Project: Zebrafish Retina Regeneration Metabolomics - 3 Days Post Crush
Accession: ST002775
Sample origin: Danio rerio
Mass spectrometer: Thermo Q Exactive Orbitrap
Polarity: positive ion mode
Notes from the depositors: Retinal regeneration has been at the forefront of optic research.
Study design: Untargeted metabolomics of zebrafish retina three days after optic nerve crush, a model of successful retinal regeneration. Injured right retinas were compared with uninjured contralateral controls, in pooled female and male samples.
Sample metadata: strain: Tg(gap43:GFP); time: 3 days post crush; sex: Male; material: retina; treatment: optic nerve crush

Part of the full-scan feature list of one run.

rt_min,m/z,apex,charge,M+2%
4.18,304.103,1.5e6,1,-
4.18,341.062,1.3e6,1,-
4.18,270.192,1.2e6,-,-
4.18,100.076,1.0e6,-,-
4.18,756.254,9.0e5,1,-
4.18,110.035,7.3e5,-,-
4.18,175.036,7.0e5,-,-
4.18,454.155,6.6e5,-,-
4.18,191.010,3.9e5,-,-
4.18,347.157,3.3e5,-,-
4.18,265.115,2.8e5,-,-
4.18,151.123,2.5e5,-,-
4.18,235.108,2.3e5,-,-
4.18,365.028,2.0e5,-,-
4.18,342.152,1.8e5,-,-
4.18,328.211,1.5e5,-,-
4.18,85.029,1.5e5,-,-
4.18,291.216,1.4e5,-,-
4.18,151.049,1.3e5,-,-
4.18,322.295,1.3e5,-,-
4.20,176.071,9.8e5,-,-
4.20,69.687,6.3e5,-,-
4.20,196.108,5.4e5,-,-
4.20,374.157,4.9e5,-,-
4.20,315.204,4.1e5,-,-
4.20,118.086,2.9e5,-,-
4.20,151.087,2.3e5,-,-
4.20,260.160,2.3e5,-,-
4.20,305.135,1.4e5,-,-
4.20,127.063,1.3e5,-,-
4.20,448.176,1.3e5,-,-
4.22,152.061,9.6e5,-,-
4.22,297.127,4.2e5,-,-
4.22,152.036,3.3e5,-,-
4.22,152.068,2.7e5,-,-
4.22,476.137,2.3e5,-,-
4.22,124.097,1.8e5,-,-
4.22,172.108,1.7e5,-,-
4.22,316.198,1.6e5,-,-
4.22,244.144,1.4e5,-,-
4.22,472.326,1.4e5,-,-
4.23,130.159,1.6e6,-,-
4.23,204.134,3.1e5,-,-
4.23,322.212,2.6e5,2,-
4.23,217.118,2.1e5,-,-
4.23,69.686,1.7e5,-,-
4.23,287.218,1.5e5,-,-
4.23,498.310,1.4e5,-,-
4.25,337.169,2.5e6,1,5
4.25,216.105,1.4e6,-,-
4.25,94.066,5.4e5,-,-
4.25,169.088,2.4e5,-,-
4.25,113.071,1.9e5,-,-
4.27,304.212,1.3e6,1,-
4.27,419.774,4.2e5,2,-
4.27,237.134,3.2e5,-,-
4.27,534.096,2.7e5,-,-
4.27,138.066,2.4e5,-,-
4.27,329.133,1.5e5,-,-
4.27,575.124,1.4e5,-,-
4.29,333.116,7.6e5,1,-
4.29,570.282,5.1e5,1,-
4.29,195.124,3.8e5,-,-
4.29,211.994,2.2e5,-,-
4.29,171.113,1.8e5,-,-
4.29,592.264,1.7e5,-,-
4.29,115.123,1.7e5,-,-
4.29,450.148,1.6e5,-,-
4.29,347.070,1.5e5,-,-
4.29,152.128,1.3e5,-,-
4.29,172.144,1.3e5,-,-
4.29,146.060,1.2e5,-,-
4.30,90.092,7.5e5,-,-
4.30,198.098,7.0e5,-,-
4.30,193.097,5.9e5,-,-
4.30,196.020,5.0e5,-,-
4.30,116.082,3.6e5,-,-
4.30,355.098,2.3e5,-,-
4.30,120.095,1.9e5,-,-
4.30,282.192,1.8e5,-,-
4.30,232.129,1.7e5,-,-
4.30,353.083,1.6e5,-,-
4.32,153.054,2.6e6,-,-
4.32,144.066,1.6e6,-,-
4.32,204.049,4.5e5,-,-
4.32,102.055,3.6e5,-,-
4.32,197.114,3.4e5,-,-
4.32,314.146,3.1e5,-,-
4.32,254.111,1.9e5,-,-
4.32,162.058,1.9e5,-,-
4.32,513.809,1.7e5,2,-
4.32,271.177,1.6e5,-,-
4.32,241.141,1.2e5,-,-
4.32,382.147,1.2e5,-,-
4.34,441.788,1.7e6,2,-
4.34,151.074,1.6e6,-,-
4.34,74.061,1.2e6,-,-
4.34,202.033,1.1e6,-,-
4.34,294.861,8.8e5,3,-
4.34,80.948,8.5e5,-,-
4.34,300.180,5.5e5,1,-
4.34,150.080,4.6e5,-,-
4.34,311.117,4.3e5,-,-
4.34,169.058,3.9e5,-,-
4.34,262.008,3.1e5,-,-
4.34,130.050,2.7e5,-,-
4.34,176.103,2.2e5,-,-
4.34,186.122,1.9e5,-,-
4.34,183.064,1.8e5,-,-
4.34,202.014,1.6e5,-,-
4.36,235.119,2.1e6,-,-
4.36,263.142,1.4e6,1,-
4.36,302.196,1.2e6,1,-
4.36,154.097,7.8e5,-,-
4.36,124.076,4.8e5,-,-
4.36,96.922,4.2e5,-,-
4.36,198.106,3.7e5,-,-
4.36,191.048,3.6e5,-,-
4.36,211.996,3.3e5,-,-
4.36,137.060,2.8e5,-,-
4.36,156.052,2.8e5,-,-
4.36,368.160,2.7e5,-,-
4.36,185.128,2.7e5,-,-
4.36,307.122,2.4e5,-,-
4.36,154.086,2.4e5,-,-
4.36,138.122,2.4e5,-,-
4.36,98.919,2.1e5,-,-
4.36,260.075,1.8e5,-,-
4.36,154.072,1.6e5,-,-
4.36,173.128,1.3e5,-,-
4.37,198.062,2.8e6,-,-
4.37,129.041,2.3e6,-,-
4.37,217.097,1.1e6,-,-
4.37,293.191,7.2e5,-,-
4.37,329.149,7.1e5,-,-
4.37,112.896,5.1e5,-,-
4.37,258.108,4.9e5,-,-
4.37,210.061,2.8e5,-,-
4.37,322.077,2.5e5,-,-
4.39,304.165,5.8e5,-,-
4.39,168.113,3.8e5,-,-
4.39,262.140,3.1e5,-,-
4.39,175.087,2.5e5,-,-
4.39,276.217,2.4e5,-,-
4.41,250.191,3.5e5,-,-
4.42,116.107,1.9e6,-,-
4.42,207.207,4.8e5,-,-
4.42,87.717,2.6e5,-,-
4.42,87.717,2.1e5,-,-
4.44,103.514,4.0e5,-,-
4.44,789.477,2.6e5,-,-
4.46,87.720,2.7e5,-,-
4.46,87.719,2.5e5,-,-
4.46,87.722,2.1e5,-,-
4.46,87.723,2.0e5,-,-
4.46,223.173,2.0e5,-,-
4.46,104.705,1.9e5,-,-
4.48,220.083,1.1e6,-,-
4.48,177.087,5.9e5,-,-
4.48,417.234,3.7e5,-,-
4.48,87.720,2.8e5,-,-
4.48,170.028,2.6e5,-,-
4.48,316.102,1.8e5,-,-
4.49,221.170,8.2e5,-,-
4.49,239.090,4.9e5,-,-
4.49,104.706,4.2e5,-,-
4.51,265.155,1.0e6,-,-
4.53,146.060,1.1e6,-,-
4.53,159.092,1.0e6,-,-
4.53,90.092,6.5e5,-,-
4.53,583.377,5.3e5,2,-
4.53,200.988,5.1e5,-,-
4.53,128.018,3.3e5,-,-
4.53,221.113,2.7e5,-,-
4.53,713.066,2.7e5,-,-
4.53,191.995,1.9e5,-,-
4.53,135.080,1.9e5,-,-
4.53,446.053,1.9e5,-,-
4.53,340.047,1.8e5,-,-
4.53,179.040,1.5e5,-,-
4.53,91.114,1.2e5,-,-
4.55,389.253,1.2e6,3,-
4.55,151.006,7.5e5,-,-
4.55,338.050,2.9e5,-,-
4.55,208.144,2.4e5,-,-
4.55,715.063,2.4e5,-,-
4.55,112.896,2.0e5,-,-
4.55,305.268,1.5e5,-,-
4.55,444.056,1.4e5,-,-
4.55,87.724,1.4e5,-,-
4.56,146.060,2.4e6,1,19
4.56,159.092,2.3e6,1,-
4.56,132.081,1.3e6,-,-
4.56,118.065,1.0e6,-,-
4.56,144.081,9.7e5,-,-
4.56,166.134,7.5e5,-,-
4.56,130.065,5.9e5,-,-
4.56,301.004,5.4e5,-,-
4.56,148.133,4.5e5,-,-
4.56,170.060,4.3e5,-,-
